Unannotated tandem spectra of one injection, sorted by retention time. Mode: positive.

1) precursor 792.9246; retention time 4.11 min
	208.062 6.38
	227.140 3.43
	319.245 3.24
	337.250 17.43
	338.254 7.62
	462.267 100.00
	463.269 29.42
	464.266 7.44
	480.278 28.78
	481.280 10.45
	482.272 2.80
	498.284 15.15
	499.285 5.20
	500.216 16.11
	500.288 2.42
	501.219 4.83
	502.219 2.31
	516.295 8.72
	517.300 2.90
	518.204 2.50
	518.238 3.90
	536.237 2.46
	538.283 9.94
	539.286 2.08
	554.251 8.19
	560.250 2.47

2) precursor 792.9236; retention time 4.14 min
	126.025 4.65
	208.062 3.74
	319.245 3.81
	337.249 20.87
	338.253 3.61
	462.265 100.00
	463.270 26.59
	464.267 10.05
	465.258 2.05
	480.277 33.96
	481.281 10.13
	482.280 3.81
	498.285 14.83
	499.288 5.76
	500.214 12.84
	501.214 4.41
	502.211 2.48
	516.292 8.78
	518.222 5.24
	518.302 2.13
	520.266 3.61
	536.238 2.32
	538.279 9.59
	539.272 2.75
	554.247 5.63

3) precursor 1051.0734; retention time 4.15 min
	337.255 8.78
	462.264 100.00
	463.271 30.86
	464.263 10.55
	480.277 83.98
	481.229 6.46
	481.281 24.57
	482.274 8.48
	498.183 4.47
	498.287 81.15
	499.288 20.87
	500.290 9.76
	516.300 93.12
	517.302 32.20
	518.292 8.40
	520.266 7.21
	533.327 4.84
	538.277 76.66
	539.287 16.88
	540.280 6.45
	554.255 3.88
	1031.599 32.23
	1032.604 20.51
	1033.456 4.48
	1033.525 11.93
	1033.586 8.63
	1034.552 4.39
	1034.610 4.23

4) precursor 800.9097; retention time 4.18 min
	208.059 5.31
	319.247 4.41
	337.248 21.72
	338.243 5.90
	462.153 2.63
	462.266 100.00
	463.269 36.16
	464.264 17.22
	465.261 3.56
	480.277 53.12
	481.279 14.82
	482.265 4.11
	498.224 4.34
	498.288 25.34
	499.299 7.98
	516.187 23.17
	516.290 13.22
	517.197 6.29
	517.309 4.21
	534.078 2.60
	534.189 16.75
	535.188 3.71
	538.296 3.22
	539.285 2.82
	552.202 12.12
	553.204 4.86
	554.203 3.16
	570.217 6.10

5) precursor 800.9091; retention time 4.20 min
	208.062 12.12
	213.163 2.89
	319.215 3.00
	319.247 3.75
	337.250 30.52
	338.255 7.54
	462.266 100.00
	463.268 28.74
	464.272 9.16
	480.280 47.19
	481.279 12.62
	482.282 5.09
	498.287 17.08
	499.298 6.07
	516.187 20.15
	516.302 15.81
	517.192 7.09
	517.287 4.33
	518.177 2.84
	518.299 3.11
	534.100 2.60
	534.197 21.48
	535.200 5.25
	538.282 5.95
	552.202 10.12
	553.220 2.62
	554.232 2.86
	570.218 6.57

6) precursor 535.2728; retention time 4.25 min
	126.022 9.61
	148.004 37.77
	199.146 5.67
	208.063 20.97
	213.164 6.08
	227.139 6.12
	319.241 13.35
	337.251 45.12
	338.253 11.24
	359.234 4.75
	377.245 3.62
	395.252 11.57
	413.265 12.45
	431.281 3.70
	462.265 100.00
	463.268 31.96
	464.268 12.94
	480.277 13.84
	481.270 4.91
	484.248 31.69
	500.215 23.60
	501.216 9.91
	502.258 32.64
	503.263 3.61
	516.297 3.51
	518.219 16.63
	519.223 6.66
	520.269 27.76

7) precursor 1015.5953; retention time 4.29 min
	208.063 3.73
	337.250 14.17
	338.253 4.15
	339.267 3.40
	462.265 100.00
	463.268 28.52
	464.280 85.16
	465.283 27.39
	466.283 9.31
	480.276 43.82
	481.278 11.85
	482.291 15.27
	483.294 5.05
	486.266 2.89
	498.286 24.26
	499.290 7.58
	500.299 4.16
	504.278 4.93
	516.298 21.42
	517.299 5.93
	522.285 13.73
	523.285 5.83
	524.291 3.05
	965.502 4.00
	966.520 2.09

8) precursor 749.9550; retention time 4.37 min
	339.268 3.35
	464.281 100.00
	465.285 29.00
	466.285 8.43
	482.292 11.79
	483.294 3.81
	500.304 2.08

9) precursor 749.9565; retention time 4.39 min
	339.267 3.70
	464.280 100.00
	465.285 31.08
	466.283 8.44
	482.292 11.37
	483.295 3.92
	500.299 2.15

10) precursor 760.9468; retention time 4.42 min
	126.023 2.12
	148.004 3.03
	339.263 3.28
	462.263 6.76
	463.270 4.00
	464.280 100.00
	465.285 33.35
	466.285 8.91
	480.282 3.88
	482.292 13.38
	483.296 4.71
	486.266 21.28
	487.267 5.72
	488.267 2.14
	499.291 2.11
	500.303 3.84
	504.277 21.51
	505.282 7.26
	522.284 51.76
	523.287 16.69
	524.294 4.80

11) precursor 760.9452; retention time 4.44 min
	148.002 4.02
	208.065 2.24
	339.262 2.42
	462.268 7.62
	463.270 2.74
	464.282 100.00
	465.212 2.97
	465.282 30.76
	466.283 9.07
	467.284 2.63
	480.277 3.92
	482.292 14.38
	483.295 4.11
	486.265 24.17
	487.261 6.48
	488.265 2.24
	500.302 3.17
	504.196 2.58
	504.275 21.26
	505.278 5.86
	506.276 2.01
	522.284 49.58
	523.292 16.66
	524.290 7.51

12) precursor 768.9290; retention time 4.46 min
	201.165 3.79
	208.061 3.70
	215.180 3.19
	339.269 6.08
	464.281 100.00
	465.286 30.03
	466.282 9.97
	467.283 2.14
	482.289 4.71
	483.295 2.45
	486.269 4.31
	500.301 2.90
	502.228 8.01
	503.235 2.22
	504.271 4.40
	505.268 2.43
	522.285 11.52
	523.285 2.82

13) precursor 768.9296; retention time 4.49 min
	126.020 2.04
	201.168 2.22
	208.062 4.35
	215.178 2.01
	339.266 4.78
	464.281 100.00
	465.286 34.57
	466.284 8.54
	467.285 3.23
	482.296 7.33
	483.298 2.98
	486.274 4.39
	500.276 2.48
	502.230 7.90
	504.273 6.56
	522.285 13.54
	523.292 4.04

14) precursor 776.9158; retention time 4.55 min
	201.164 2.39
	208.066 6.01
	215.182 2.55
	321.262 2.95
	339.269 5.15
	462.280 2.50
	464.282 100.00
	465.286 33.37
	466.279 10.64
	467.281 4.26
	482.288 8.47
	483.294 3.96
	486.263 2.83
	500.297 3.87
	501.320 2.77
	502.233 2.89
	504.269 5.18
	516.208 4.24
	517.184 3.19
	518.120 2.23
	518.205 29.76
	519.205 11.52
	520.203 6.66
	522.181 2.37
	522.216 2.51
	522.281 5.28
	523.274 3.51
	536.209 6.87

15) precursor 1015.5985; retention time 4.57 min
	126.020 2.11
	208.062 4.78
	337.252 4.96
	339.268 3.51
	462.265 28.42
	463.270 10.19
	464.281 100.00
	465.284 33.96
	466.280 10.83
	467.293 2.38
	480.276 11.44
	481.283 2.27
	482.291 16.03
	483.294 5.77
	486.267 5.34
	487.266 3.26
	498.286 6.78
	499.290 2.41
	500.301 7.84
	504.271 7.99
	505.277 3.63
	516.299 3.46
	522.285 24.06
	523.287 9.33
	524.290 5.36
	525.287 2.19
	965.507 5.83
	966.522 3.37

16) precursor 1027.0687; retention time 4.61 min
	462.267 2.86
	464.281 100.00
	465.215 3.48
	465.285 23.46
	466.280 8.51
	467.290 2.96
	482.291 30.62
	483.295 9.41
	484.290 3.64
	500.302 30.42
	501.311 7.88
	502.299 3.71
	504.283 3.03
	505.280 2.31
	518.205 5.80
	519.181 2.17
	520.199 2.62
	522.286 24.32
	523.288 17.68
	524.284 9.16
	525.292 3.19
	981.480 3.96
	982.482 2.54
	999.509 3.23
	999.609 5.68
	1000.604 3.79
	1017.498 3.14
	1019.495 2.23

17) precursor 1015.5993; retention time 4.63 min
	208.062 4.01
	337.250 4.95
	339.265 3.56
	462.268 33.42
	463.269 10.30
	464.280 100.00
	465.284 34.74
	466.283 10.31
	467.288 2.59
	480.277 14.33
	481.278 5.41
	482.291 16.38
	483.294 5.38
	484.290 2.50
	486.264 4.74
	498.285 9.36
	499.285 2.71
	500.302 15.76
	501.305 4.41
	504.272 7.58
	505.280 3.41
	516.298 4.86
	522.286 24.48
	523.289 12.01
	524.292 4.67
	965.508 5.20
	966.511 2.44

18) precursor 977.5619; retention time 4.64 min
	126.020 3.46
	208.064 5.43
	335.238 6.03
	339.269 5.93
	353.245 9.33
	460.256 3.82
	464.282 100.00
	465.283 28.17
	466.283 9.18
	478.261 73.29
	479.262 21.46
	480.256 7.55
	482.289 12.16
	483.297 4.25
	500.308 5.76

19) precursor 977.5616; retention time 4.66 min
	126.019 2.99
	208.066 4.08
	339.261 3.70
	353.241 6.11
	460.249 5.69
	461.254 2.09
	464.177 3.63
	464.282 100.00
	465.285 32.18
	466.285 6.60
	478.262 49.93
	479.261 14.33
	480.264 4.22
	482.295 10.86
	483.292 3.58
	500.300 5.55
	501.303 3.52

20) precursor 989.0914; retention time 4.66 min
	339.267 2.38
	464.183 3.78
	464.282 100.00
	465.287 25.54
	466.287 10.04
	467.295 2.80
	478.261 39.06
	479.259 15.37
	480.269 2.85
	482.292 36.38
	483.293 13.10
	484.293 2.65
	485.304 2.60
	500.302 48.44
	501.305 14.50
	502.308 7.35
	522.276 2.50
	523.279 2.20

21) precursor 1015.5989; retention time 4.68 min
	126.022 2.38
	208.064 5.06
	337.250 6.62
	339.264 4.00
	462.267 33.20
	463.272 10.85
	464.283 100.00
	465.284 29.64
	466.285 12.18
	467.271 2.33
	480.278 12.27
	481.285 4.42
	482.291 20.39
	483.291 4.99
	486.268 3.04
	498.288 7.21
	499.285 2.57
	500.304 18.44
	501.305 5.64
	502.308 2.09
	504.274 7.16
	505.274 2.79
	516.301 4.29
	522.284 24.28
	523.290 11.72
	524.290 4.43
	965.514 5.02

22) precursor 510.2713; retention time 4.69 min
	126.025 42.38
	147.120 12.98
	148.001 54.30
	177.127 14.26
	187.149 13.57
	189.167 14.10
	201.161 30.83
	208.068 18.03
	211.139 14.03
	215.181 22.47
	229.162 14.55
	321.252 17.57
	339.267 19.23
	340.269 13.05
	395.284 10.18
	397.278 14.10
	464.278 100.00
	465.279 24.58
	466.284 16.52
	475.241 10.41
	486.263 80.91
	487.208 10.11
	487.270 17.94
	488.271 12.67
	502.172 12.89
	502.223 21.19
	504.275 33.50
	507.390 18.55

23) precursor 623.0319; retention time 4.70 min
	269.936 4.42
	287.945 3.82
	289.942 6.28
	290.925 4.94
	291.937 3.61
	331.952 10.65
	333.950 3.88
	351.958 8.64
	353.954 5.17
	373.965 4.30
	393.970 22.70
	395.966 4.50
	413.977 16.28
	415.972 14.97
	455.987 18.97
	457.984 6.96
	475.992 20.62
	477.989 37.89
	478.981 6.06
	540.006 100.00
	541.008 10.61
	558.017 32.17
	559.020 3.65
	623.032 98.61

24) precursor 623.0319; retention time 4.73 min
	269.938 4.69
	287.947 4.10
	289.941 6.73
	290.926 3.93
	291.940 3.64
	311.944 3.59
	331.953 11.75
	351.960 10.08
	353.954 5.42
	373.966 4.62
	393.969 22.12
	395.964 3.87
	411.979 3.58
	413.977 14.25
	415.972 14.95
	455.987 20.77
	457.986 6.88
	475.994 23.26
	477.990 40.63
	478.989 4.54
	540.007 100.00
	541.008 11.38
	558.017 34.22
	559.019 4.18
	623.031 92.10

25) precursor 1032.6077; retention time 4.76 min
	339.262 3.67
	399.322 2.40
	462.262 3.21
	464.281 100.00
	465.285 27.76
	466.276 8.90
	467.286 2.59
	482.290 19.07
	483.298 6.29
	500.302 21.67
	501.306 8.57
	504.278 4.00
	518.293 3.16
	522.284 14.01
	523.287 3.81
	524.269 2.32
	538.276 3.21
	544.267 7.90
	545.263 2.76
	965.513 3.79

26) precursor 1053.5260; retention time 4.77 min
	248.093 10.42
	379.297 10.94
	457.323 11.43
	462.263 11.16
	464.281 73.73
	465.280 23.36
	466.291 15.75
	482.298 12.61
	483.298 11.35
	500.298 19.23
	502.296 29.03
	504.311 86.33
	505.271 12.35
	505.297 15.97
	518.203 68.90
	519.211 28.83
	520.196 12.05
	520.315 29.91
	522.285 100.00
	523.250 11.09
	523.297 14.23
	536.213 17.71
	538.289 14.75
	540.338 13.31
	544.267 22.81
	558.340 10.39
	981.475 17.08
	1053.524 14.38

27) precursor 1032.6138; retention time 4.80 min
	339.263 2.67
	340.270 2.12
	399.322 6.42
	417.336 6.70
	462.270 3.77
	464.281 100.00
	465.285 35.35
	466.282 7.79
	475.336 2.49
	478.260 2.19
	482.292 22.85
	483.294 5.58
	497.288 2.09
	500.224 2.86
	500.301 18.42
	501.303 5.06
	502.297 5.34
	518.294 3.00
	522.288 4.91

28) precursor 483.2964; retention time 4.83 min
	126.022 82.52
	133.100 61.72
	135.116 42.09
	147.116 65.19
	159.114 47.19
	161.094 31.76
	161.135 41.80
	163.108 28.42
	175.146 46.66
	177.128 60.64
	185.133 29.10
	189.161 33.28
	199.146 48.34
	201.163 94.82
	208.063 91.36
	211.142 36.77
	213.164 35.03
	215.178 54.20
	216.182 29.86
	217.160 71.83
	225.164 29.57
	227.179 31.54
	239.177 29.57
	302.136 30.54
	321.254 29.93
	339.269 100.00
	353.250 30.25
	464.281 76.51

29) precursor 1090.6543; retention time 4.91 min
	363.302 7.57
	379.297 4.98
	381.314 21.78
	382.318 5.27
	399.325 14.07
	400.331 3.58
	417.333 3.58
	435.343 6.29
	453.354 4.13
	457.331 5.30
	461.270 4.78
	475.339 3.28
	479.280 11.16
	480.285 4.50
	502.298 9.23
	504.314 62.40
	505.317 21.19
	506.313 5.95
	520.307 10.64
	521.309 3.50
	522.323 100.00
	523.326 32.96
	524.326 9.09
	538.319 4.05
	540.334 12.55
	541.336 4.58
	558.345 5.58
	580.329 4.61

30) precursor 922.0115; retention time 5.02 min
	297.222 3.93
	299.115 5.49
	300.126 1.95
	323.233 1.78
	333.233 2.33
	361.284 3.26
	379.285 6.94
	380.291 2.55
	381.320 2.50
	397.308 7.71
	398.310 1.70
	415.304 4.22
	416.326 1.80
	417.318 1.68
	433.334 2.03
	457.330 2.32
	468.364 2.02
	471.309 3.27
	472.308 5.16
	473.320 14.92
	474.274 2.92
	474.314 8.95
	475.311 3.43
	520.285 1.75
	544.266 1.81
	602.307 2.03
	789.992 4.65
	922.016 100.00

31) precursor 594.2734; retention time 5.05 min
	148.008 3.07
	199.992 1.63
	211.147 1.73
	253.195 1.97
	281.221 1.55
	381.294 2.16
	518.177 2.55
	518.210 3.86
	519.206 1.62
	536.219 6.01
	540.258 1.79
	553.247 3.32
	554.186 1.85
	554.232 3.10
	555.229 1.40
	558.254 11.99
	559.246 4.19
	559.319 1.61
	560.202 1.73
	560.256 1.92
	571.258 2.45
	572.242 2.35
	576.166 2.57
	576.267 23.61
	577.270 6.59
	578.243 3.82
	578.283 3.61
	594.277 100.00

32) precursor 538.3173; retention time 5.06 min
	126.023 47.56
	133.098 27.72
	145.098 27.80
	147.118 25.12
	148.003 100.00
	157.095 30.87
	159.115 52.83
	161.131 37.58
	175.143 25.69
	184.076 75.28
	187.150 27.22
	189.165 23.98
	201.165 53.50
	213.161 33.46
	236.059 38.25
	253.194 39.51
	255.207 26.75
	321.255 65.59
	377.280 23.31
	379.291 27.80
	395.258 24.25
	439.320 69.80
	440.324 38.64
	484.247 37.38
	502.257 39.78
	502.290 43.54
	504.307 29.72
	520.236 30.00

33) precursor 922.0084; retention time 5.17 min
	157.099 1.55
	255.168 2.36
	271.196 1.54
	363.312 1.66
	379.296 4.13
	381.313 3.55
	395.327 1.74
	397.314 2.41
	399.326 1.79
	413.268 2.65
	415.311 1.59
	416.326 2.76
	471.302 10.52
	472.269 1.52
	472.313 5.76
	473.213 3.74
	473.322 66.94
	474.251 1.77
	474.320 15.16
	475.319 5.26
	476.338 1.64
	522.271 1.72
	544.198 1.99
	544.262 4.20
	560.270 1.54
	789.990 2.85
	790.992 2.21
	922.016 100.00

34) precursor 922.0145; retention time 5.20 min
	163.141 1.43
	282.129 1.37
	313.251 1.81
	361.290 1.83
	379.302 1.75
	381.295 1.37
	381.324 1.84
	397.292 2.14
	398.264 1.77
	398.312 2.91
	415.266 1.44
	415.320 7.82
	427.334 1.37
	433.325 1.50
	456.312 2.19
	469.224 2.32
	469.288 2.47
	470.289 1.54
	471.304 8.39
	472.322 1.86
	473.162 2.25
	473.320 67.19
	474.252 2.19
	474.318 12.10
	475.313 4.35
	544.262 3.53
	789.989 2.14
	922.017 100.00

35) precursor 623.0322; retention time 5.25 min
	125.992 3.71
	274.932 3.53
	287.948 4.51
	289.941 7.45
	290.928 4.71
	291.936 4.52
	329.959 5.04
	331.952 10.97
	351.958 7.75
	353.955 5.46
	373.963 4.55
	393.969 16.82
	395.968 3.70
	413.978 13.83
	414.957 3.56
	415.972 14.98
	455.987 16.06
	457.985 7.26
	475.991 19.47
	477.989 36.27
	478.987 6.18
	540.006 92.05
	541.010 13.67
	558.015 26.15
	559.015 4.96
	602.029 4.21
	623.030 100.00

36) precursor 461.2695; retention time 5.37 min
	95.088 16.72
	131.083 18.21
	143.085 12.81
	145.102 22.18
	147.114 19.23
	157.099 22.09
	159.117 31.67
	173.129 15.34
	183.118 18.99
	185.133 20.84
	187.146 19.96
	197.135 13.77
	199.148 16.17
	211.144 22.64
	213.165 25.32
	225.162 25.51
	227.179 12.89
	232.119 19.41
	252.189 34.11
	253.190 13.72
	255.206 14.51
	279.211 21.95
	280.213 16.96
	363.303 100.00
	364.311 29.10
	365.318 31.42
	381.312 16.92
	383.329 16.27

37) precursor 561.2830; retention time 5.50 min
	129.067 4.29
	142.879 2.32
	142.937 100.00
	144.938 3.66
	145.098 2.46
	148.005 14.48
	160.951 5.11
	171.124 2.42
	187.150 3.42
	200.151 2.35
	211.155 2.53
	215.178 3.07
	243.215 2.39
	365.309 3.78
	381.314 3.56
	383.329 3.75
	439.310 4.32
	440.332 4.48
	441.339 16.32
	442.325 5.65
	459.334 2.70
	460.345 2.25
	504.318 2.37
	506.310 2.65
	528.251 4.01
	528.306 5.26
	559.240 3.92
	561.282 31.57

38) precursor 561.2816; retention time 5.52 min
	107.085 2.69
	133.099 2.29
	142.939 100.00
	143.071 2.44
	144.936 4.70
	148.003 11.67
	160.946 3.33
	184.073 2.29
	201.142 2.31
	201.168 5.08
	213.170 2.19
	215.179 2.37
	222.088 2.14
	255.208 4.73
	365.317 3.05
	381.312 2.52
	439.308 2.24
	441.223 2.24
	441.283 4.35
	441.336 12.74
	442.319 6.13
	459.338 2.31
	505.344 2.87
	506.326 2.82
	528.318 5.31
	559.237 3.92
	559.369 8.83
	561.280 17.82

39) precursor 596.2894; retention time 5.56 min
	131.080 4.46
	142.936 5.96
	159.109 4.29
	441.347 4.17
	475.283 4.70
	518.208 7.25
	519.237 6.36
	536.223 5.43
	537.188 7.78
	537.260 21.44
	538.256 13.54
	539.266 6.28
	555.205 12.32
	555.264 47.12
	556.213 5.27
	556.266 18.43
	557.266 14.43
	560.216 3.97
	572.213 4.21
	573.269 100.00
	574.145 4.74
	574.277 40.06
	575.156 4.74
	575.271 7.29
	591.289 40.89
	592.263 7.50
	592.299 9.00
	593.294 4.90

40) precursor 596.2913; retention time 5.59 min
	142.944 5.04
	215.170 4.12
	365.335 4.37
	464.275 4.17
	501.186 4.79
	518.165 6.07
	518.202 15.95
	519.261 5.35
	521.191 4.79
	536.223 6.12
	537.203 6.48
	537.260 21.30
	539.243 5.46
	554.242 6.33
	555.159 5.04
	555.260 34.64
	556.165 8.39
	556.257 17.60
	571.280 6.69
	573.092 5.71
	573.278 100.00
	574.272 36.74
	575.231 10.14
	575.276 19.04
	591.248 14.47
	591.298 23.01
	592.281 11.63
	594.246 4.84

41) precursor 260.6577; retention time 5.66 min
	105.068 12.87
	107.085 5.84
	108.012 16.28
	109.100 8.40
	119.086 6.38
	121.101 8.56
	126.022 88.82
	131.084 7.46
	133.101 100.00
	134.106 8.78
	135.118 6.25
	145.100 8.26
	147.079 5.79
	147.119 14.22
	157.101 7.65
	161.097 12.23
	161.132 17.61
	171.114 6.95
	173.096 23.51
	174.103 6.11
	175.113 17.88
	175.148 7.08
	187.145 8.62
	189.167 7.21
	201.118 6.62
	213.127 8.37
	227.137 6.89
	243.207 6.35

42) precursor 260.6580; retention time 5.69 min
	105.066 6.10
	107.087 7.51
	108.011 12.55
	119.082 6.65
	121.101 5.62
	126.021 100.00
	133.064 8.82
	133.101 89.31
	135.120 8.13
	145.096 5.62
	147.077 7.93
	147.116 14.71
	149.094 7.58
	159.109 5.55
	161.092 4.96
	161.132 16.20
	163.111 7.58
	173.097 17.13
	175.117 12.99
	175.144 7.93
	185.137 5.69
	187.149 6.41
	199.147 7.10
	201.127 5.31
	209.132 6.48
	223.144 5.00
	227.149 5.58
	241.160 6.27

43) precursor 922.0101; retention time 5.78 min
	189.173 3.00
	301.128 3.16
	361.272 14.15
	362.266 4.02
	367.253 2.84
	367.291 6.94
	368.297 4.56
	385.299 4.75
	457.324 7.32
	458.315 3.13
	464.272 6.48
	464.377 2.24
	465.295 3.11
	476.269 2.35
	484.240 4.27
	484.274 4.86
	487.277 3.45
	487.340 9.69
	488.342 4.29
	501.190 2.35
	501.267 5.21
	502.297 12.68
	503.269 3.59
	505.291 3.56
	544.280 2.27
	677.966 3.67
	790.004 5.21
	922.015 100.00

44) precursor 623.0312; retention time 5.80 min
	125.992 4.29
	204.973 4.59
	269.937 3.78
	287.948 6.09
	289.941 6.93
	290.924 5.36
	291.936 4.01
	329.958 6.11
	331.955 14.37
	333.950 4.64
	349.965 3.87
	351.959 7.07
	353.951 4.92
	373.969 5.70
	391.971 5.23
	393.972 19.85
	413.974 11.98
	415.970 12.33
	416.954 4.23
	455.987 17.70
	457.978 8.11
	475.992 22.41
	477.988 37.61
	540.007 100.00
	541.006 13.72
	558.014 30.31
	559.016 4.26
	623.030 93.80

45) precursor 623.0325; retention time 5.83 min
	245.933 4.27
	269.940 3.81
	289.939 7.36
	290.918 3.66
	309.950 5.10
	311.943 3.77
	329.963 5.16
	331.956 13.25
	333.946 4.88
	349.963 4.23
	351.962 7.54
	353.957 5.38
	393.970 22.60
	395.970 4.98
	413.974 20.43
	415.976 14.35
	416.966 3.66
	455.986 22.92
	457.986 3.59
	475.990 18.38
	477.988 41.07
	478.992 4.89
	539.871 3.67
	540.005 97.45
	541.008 13.50
	558.018 30.23
	559.015 4.65
	623.033 100.00

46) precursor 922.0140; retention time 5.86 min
	187.149 3.33
	295.241 2.42
	313.275 2.39
	367.294 3.45
	368.301 2.54
	385.309 3.36
	386.309 2.33
	411.310 2.06
	443.323 4.54
	459.246 2.12
	464.282 5.36
	487.302 2.84
	487.333 2.48
	498.243 4.08
	499.241 3.39
	518.287 2.27
	566.141 2.03
	621.202 2.21
	632.201 2.33
	654.168 2.03
	677.948 2.06
	789.980 3.39
	922.011 100.00

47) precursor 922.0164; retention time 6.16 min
	104.110 3.80
	222.889 3.02
	301.143 3.10
	314.838 2.97
	499.033 3.15
	532.336 3.37
	677.978 3.10
	790.008 2.97
	922.010 100.00

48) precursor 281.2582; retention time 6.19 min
	135.080 4.71
	149.000 7.73
	149.021 12.44
	166.114 5.41
	190.967 8.44
	214.940 11.46
	238.255 7.31
	270.970 5.41
	281.255 100.00

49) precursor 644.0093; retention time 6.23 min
	109.070 3.15
	122.044 5.33
	122.061 9.08
	126.018 3.19
	134.040 3.82
	140.069 18.75
	152.072 3.19
	170.082 8.24
	188.092 40.26
	189.095 3.19
	190.096 4.78
	199.014 3.23
	206.103 23.52
	209.044 3.27
	220.041 6.93
	276.056 5.77
	294.076 5.06
	341.195 6.57
	341.304 100.00
	342.306 17.08
	463.164 3.27
	542.325 16.64
	543.356 3.98
	560.210 3.42
	560.328 20.50
	561.182 3.86
	561.339 7.29
	590.342 4.22

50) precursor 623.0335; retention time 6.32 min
	125.989 5.34
	247.928 5.17
	289.945 11.08
	291.936 4.80
	309.952 6.89
	329.955 4.72
	331.955 13.85
	333.943 4.37
	351.960 12.51
	353.955 4.53
	373.964 4.58
	393.969 24.98
	395.959 4.89
	413.974 16.49
	414.967 5.48
	415.973 14.22
	416.964 4.80
	455.986 21.18
	457.975 5.28
	475.993 24.69
	476.999 4.35
	477.988 39.99
	478.989 6.99
	540.006 99.11
	541.010 14.21
	558.015 35.95
	559.022 5.36
	623.032 100.00

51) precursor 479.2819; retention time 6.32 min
	107.083 9.01
	109.100 5.10
	119.086 4.51
	121.100 6.45
	133.102 8.14
	135.118 4.98
	147.079 4.62
	147.117 5.62
	149.130 6.52
	161.096 10.53
	161.131 19.68
	163.110 5.05
	163.143 4.67
	173.095 7.60
	175.112 14.29
	189.138 4.48
	189.164 5.93
	215.143 5.15
	245.223 26.64
	246.226 5.36
	297.223 4.51
	310.307 5.95
	339.283 10.70
	340.296 6.40
	341.302 39.87
	381.313 100.00
	382.313 31.27
	479.287 4.84

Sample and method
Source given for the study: animalia
Instrument: maXis
Preparation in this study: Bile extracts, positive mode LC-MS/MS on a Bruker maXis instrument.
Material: bile
Method: positive mode LC-MS/MS, maXis
Data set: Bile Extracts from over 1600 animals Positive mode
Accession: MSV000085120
